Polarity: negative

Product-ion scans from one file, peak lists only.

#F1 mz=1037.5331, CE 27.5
[72.9918:1] [73.0282:5] [75.0075:10] [83.0125:2] [85.0282:14] [85.9997:2] [87.0076:6] [87.0439:2] [89.0232:2] [95.0127:12] [97.0283:3] [99.0076:15] [101.0233:2] [103.0390:1] [113.0233:8] [115.0390:2] [123.0077:13] [125.0234:2] [131.0340:5] [141.0183:4] [143.0341:4] [205.0710:2] [993.5464:1] [1001.5096:1] [1019.5222:100] [1020.5245:23] [1037.5345:7]

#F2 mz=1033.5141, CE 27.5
[72.9919:1] [73.0282:4] [75.0074:7] [83.0126:2] [85.0283:12] [85.9995:1] [87.0075:5] [87.0437:1] [89.0232:2] [95.0126:2] [99.0076:9] [101.0231:3] [113.0233:7] [115.0391:1] [131.0340:3] [143.0341:3] [205.0715:1] [997.5378:100] [998.5408:23]

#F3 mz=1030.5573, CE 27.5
[85.0287:20] [116.9271:53] [248.0420:22] [255.0122:20] [277.2175:58] [278.2188:29] [291.1985:25] [292.2032:28] [309.2083:100] [310.2116:100] [311.2125:24] [397.1371:31]

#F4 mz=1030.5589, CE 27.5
[230.1718:31] [246.1666:35] [293.2120:98] [294.2152:100] [589.2391:33] [691.5875:36]

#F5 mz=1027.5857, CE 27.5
[71.0126:25] [85.0286:7] [89.0230:20] [101.0232:17] [113.0231:15] [119.0336:9] [125.0232:10] [161.0449:5] [211.1335:69] [277.2171:100] [278.2193:7] [291.1966:72] [352.2577:6] [379.1248:27] [397.1346:67] [415.1434:13] [452.5245:6] [655.7625:6] [665.1310:7] [675.3574:8] [689.3374:6]

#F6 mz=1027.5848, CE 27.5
[71.0125:18] [85.0281:5] [87.0074:5] [89.0232:14] [97.0284:5] [101.0233:16] [111.0803:5] [113.0233:8] [119.0339:3] [125.0232:6] [161.0444:4] [171.1021:3] [179.0551:5] [197.1178:23] [211.1336:4] [235.0821:7] [277.2173:52] [278.2209:4] [291.1967:31] [309.2072:100] [310.2098:7] [379.1250:6] [397.1351:56] [398.1387:4] [415.1457:17] [675.3598:4] [689.3342:4] [707.3489:4]

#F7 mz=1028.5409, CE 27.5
[71.0128:19] [78.9578:25] [87.0077:33] [89.0228:41] [101.0231:44] [119.0648:21] [149.0606:28] [237.1421:23] [277.2166:62] [278.2195:51] [289.1806:100] [290.1844:82] [291.1895:30] [293.2140:35] [345.0984:19] [397.1342:58] [399.1403:31] [434.3994:21]

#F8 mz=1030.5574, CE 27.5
[101.0235:20] [111.0803:31] [114.0766:21] [154.8912:24] [197.1175:70] [276.1801:21] [277.2173:40] [278.2209:45] [293.2145:28] [309.2071:100] [310.2113:58] [311.2145:40] [397.1327:37] [398.1406:36] [662.3034:24] [680.9402:31]

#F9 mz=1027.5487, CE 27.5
[71.0126:19] [72.9918:1] [73.0282:4] [75.0074:7] [83.0125:2] [85.0283:12] [85.9996:1] [87.0075:7] [87.0438:2] [89.0232:4] [95.0126:4] [99.0076:10] [101.0232:7] [113.0234:9] [115.0390:2] [131.0340:3] [143.0341:3] [163.0599:1] [205.0709:2] [285.0401:1] [313.0352:6] [328.0600:2] [343.0826:4] [439.3602:1] [465.3721:1] [683.1406:2] [1009.5353:3] [1027.5483:100]

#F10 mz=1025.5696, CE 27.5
[71.0125:31] [73.0280:6] [85.0281:9] [87.0077:8] [89.0232:23] [97.0283:6] [101.0232:25] [113.0234:13] [125.0234:10] [125.0962:7] [163.1121:9] [179.0550:8] [185.1173:8] [191.1439:9] [207.1016:6] [209.1175:18] [235.0819:7] [245.1906:18] [277.2171:90] [278.2201:6] [289.1810:91] [307.1916:100] [308.1940:7] [379.1246:8] [397.1349:63] [415.1453:24] [687.3248:7] [965.5451:6]

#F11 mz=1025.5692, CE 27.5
[71.0126:35] [83.0127:5] [85.0283:10] [87.0076:11] [89.0233:27] [101.0231:24] [113.0234:11] [119.0339:6] [125.0234:11] [125.0963:6] [163.1121:7] [179.0555:8] [191.1432:9] [209.1180:11] [235.0818:11] [245.1910:15] [277.2172:99] [278.2211:9] [289.1811:100] [290.1848:8] [307.1914:86] [308.1942:7] [379.1219:8] [397.1347:83] [398.1388:5] [415.1464:28] [687.3259:5] [965.5490:7]

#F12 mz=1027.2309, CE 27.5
[71.0125:10] [85.0282:7] [87.0075:9] [99.0075:5] [129.0184:4] [147.0441:4] [226.0261:4] [242.0208:5] [270.0174:9] [285.0402:15] [297.0403:4] [298.0115:4] [313.0355:66] [314.0403:5] [327.0517:7] [328.0585:21] [343.0823:48] [344.0856:4] [419.0376:4] [449.0893:4] [581.1096:4] [655.1447:7] [683.1403:18] [684.1445:5] [685.1560:48] [686.1602:9] [994.5072:5] [1027.2308:100]

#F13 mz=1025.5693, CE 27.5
[71.0125:35] [73.0283:8] [83.0126:9] [85.0282:7] [87.0076:11] [89.0232:28] [97.0284:7] [101.0233:27] [113.0234:22] [119.0338:8] [125.0230:11] [161.0443:7] [163.1121:8] [179.0553:6] [191.1432:10] [209.1181:19] [235.0827:11] [245.1914:16] [277.2173:100] [278.2205:9] [289.1810:88] [290.1832:8] [307.1915:97] [308.1949:8] [379.1248:9] [397.1352:91] [415.1463:23] [965.5439:10]

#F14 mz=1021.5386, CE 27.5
[71.0125:19] [73.0282:5] [75.0075:11] [85.0283:15] [87.0076:8] [97.0283:8] [99.0076:10] [113.0233:9] [125.0234:12] [131.0341:5] [143.0340:4] [159.0442:5] [172.0522:8] [173.0599:5] [185.0601:6] [186.0678:4] [187.0756:7] [199.0759:5] [201.0914:14] [202.0630:3] [209.1177:6] [211.1334:4] [214.0632:5] [215.0709:7] [229.0866:7] [243.1024:10] [245.0818:6] [1021.5389:100]

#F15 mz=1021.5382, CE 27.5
[71.0126:19] [72.9918:2] [73.0282:5] [75.0075:10] [83.0126:3] [85.0283:15] [85.9997:2] [87.0075:7] [87.0439:2] [89.0232:2] [95.0127:3] [97.0283:8] [99.0076:11] [101.0232:2] [103.0390:1] [111.0078:1] [113.0234:8] [115.0390:2] [125.0234:12] [131.0340:5] [143.0341:4] [145.0497:1] [157.0134:1] [163.0602:1] [205.0712:2] [565.3894:1] [1003.5266:2] [1021.5375:100]

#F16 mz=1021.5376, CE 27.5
[71.0126:17] [72.9918:2] [73.0282:4] [75.0075:9] [83.0125:3] [85.0282:13] [85.9998:1] [87.0076:7] [87.0440:2] [89.0233:2] [95.0126:3] [97.0283:6] [99.0076:10] [101.0232:2] [103.0388:1] [113.0233:6] [115.0392:1] [125.0234:9] [131.0340:5] [143.0340:4] [145.0495:1] [157.0134:1] [163.0601:1] [205.0714:2] [565.3898:2] [635.4324:1] [1003.5319:2] [1021.5380:100]

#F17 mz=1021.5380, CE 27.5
[71.0126:17] [72.9918:1] [73.0282:4] [75.0075:10] [81.0333:1] [83.0126:16] [85.0283:12] [85.9998:1] [87.0075:7] [87.0440:2] [89.0232:2] [95.0127:3] [97.0283:4] [99.0076:10] [101.0231:2] [103.0390:1] [113.0234:6] [115.0390:1] [123.0074:1] [125.0234:47] [126.0269:1] [131.0340:5] [143.0340:3] [147.0442:1] [205.0708:2] [565.3876:1] [1003.5275:2] [1021.5378:100]

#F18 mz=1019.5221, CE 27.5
[71.0125:18] [72.9919:2] [73.0282:5] [75.0075:9] [83.0126:2] [85.0282:13] [85.9998:1] [87.0075:6] [87.0440:2] [89.0232:2] [95.0126:14] [97.0283:1] [99.0076:14] [101.0232:2] [103.0390:1] [113.0233:7] [115.0389:1] [123.0077:14] [125.0233:2] [131.0340:4] [132.0292:1] [141.0184:3] [143.0339:3] [157.0131:1] [163.0602:1] [205.0710:2] [1001.5111:2] [1019.5222:100]

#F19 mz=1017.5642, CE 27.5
[71.0125:12] [85.0282:9] [87.0076:4] [89.0231:8] [97.0284:4] [101.0232:8] [111.0803:3] [113.0234:5] [125.0234:3] [137.0961:3] [171.1018:26] [179.0553:4] [183.1383:3] [197.1177:15] [211.1333:12] [229.1441:7] [235.0822:3] [291.1968:12] [309.2071:48] [310.2107:3] [327.2176:100] [328.2212:9] [343.2126:5] [397.1350:25] [415.1458:20] [619.4210:4] [707.3489:11] [725.3600:6]

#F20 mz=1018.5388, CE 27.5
[71.0125:6] [85.0283:5] [87.0076:4] [96.9588:3] [101.0233:4] [172.0520:3] [183.0444:28] [185.0602:10] [196.0528:4] [197.0602:12] [198.0681:12] [199.0761:6] [267.1387:12] [277.2171:32] [283.1339:9] [300.1376:5] [301.1447:7] [323.1651:17] [341.1753:13] [796.4426:6] [881.4706:18] [882.4695:5] [907.4563:4] [913.4960:30] [914.4994:6] [939.4733:5] [957.4850:100] [958.4882:25]

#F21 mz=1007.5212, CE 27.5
[71.0126:21] [73.0281:5] [75.0075:10] [83.0124:3] [85.0283:16] [87.0075:9] [89.0233:3] [95.0128:2] [99.0076:10] [101.0232:3] [113.0233:8] [121.0285:2] [129.0183:6] [131.0341:5] [137.0234:2] [143.0342:3] [147.0442:10] [148.0528:2] [191.0343:2] [192.0417:2] [205.0713:2] [211.1339:2] [218.0217:2] [342.0746:3] [343.0823:2] [551.3751:2] [989.5032:2] [1007.5222:100]

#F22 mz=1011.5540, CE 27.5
[71.0126:22] [72.9919:2] [73.0282:5] [75.0075:11] [83.0125:3] [85.0282:16] [85.9998:1] [87.0075:7] [87.0439:2] [89.0232:3] [95.0126:3] [99.0076:11] [101.0232:3] [103.0388:1] [113.0233:7] [115.0390:2] [123.0443:2] [131.0340:5] [143.0340:4] [157.0127:1] [163.0600:1] [205.0715:2] [255.0504:3] [293.2128:2] [309.2068:1] [555.4041:3] [993.5403:3] [1011.5535:100]

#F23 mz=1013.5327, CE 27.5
[71.0126:24] [72.9919:2] [73.0283:6] [75.0074:8] [83.0127:3] [85.0283:16] [87.0076:20] [89.0230:3] [95.0127:2] [99.0076:15] [101.0232:8] [113.0232:8] [130.9976:4] [131.0341:4] [143.0337:3] [147.0442:2] [151.0393:2] [173.0597:3] [193.0499:2] [313.0359:2] [317.1035:2] [343.0827:3] [350.1001:4] [447.1658:21] [448.1685:3] [717.4215:2] [995.5081:2] [1013.5331:100]

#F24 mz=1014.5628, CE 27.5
[84.9415:69] [293.2113:72] [294.2160:85] [397.1361:70] [595.5587:76] [635.7073:100] [642.7216:67] [837.7722:79]

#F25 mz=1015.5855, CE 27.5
[71.0126:12] [85.0283:3] [87.0075:4] [89.0232:8] [96.9588:3] [97.0646:6] [101.0233:8] [113.0233:5] [125.0233:3] [171.1017:7] [179.0554:3] [193.1229:8] [195.1385:5] [211.1331:4] [223.1336:4] [225.1492:14] [235.0822:3] [243.1602:7] [275.2021:3] [293.2123:57] [294.2162:5] [341.2332:100] [342.2367:8] [397.1349:19] [415.1463:16] [617.4437:5] [721.3594:3] [739.3776:5]

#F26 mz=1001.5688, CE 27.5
[71.0125:11] [85.0282:6] [87.0076:3] [89.0232:9] [97.0646:2] [101.0232:8] [113.0233:4] [125.0237:3] [171.1018:15] [179.0554:3] [195.1385:5] [211.1334:13] [223.1332:3] [229.1442:9] [235.0820:2] [275.2016:3] [291.1969:5] [293.2122:52] [294.2154:4] [309.2070:9] [327.2176:100] [328.2208:6] [397.1349:27] [415.1458:21] [603.4269:5] [691.3549:4] [707.3498:5] [725.3600:6]

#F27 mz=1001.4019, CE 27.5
[71.0126:5] [89.0231:4] [96.9589:18] [101.0233:3] [107.0128:3] [151.0026:9] [171.1018:5] [178.9987:5] [197.1176:3] [227.0356:4] [243.0295:12] [254.0224:3] [255.0297:32] [256.0332:3] [271.0248:75] [272.0294:6] [277.2170:6] [299.0198:4] [300.0275:100] [301.0335:15] [309.2067:3] [311.2238:5] [343.2126:22] [397.1346:7] [415.1458:5] [723.1765:5] [741.1868:11] [1001.4024:53]
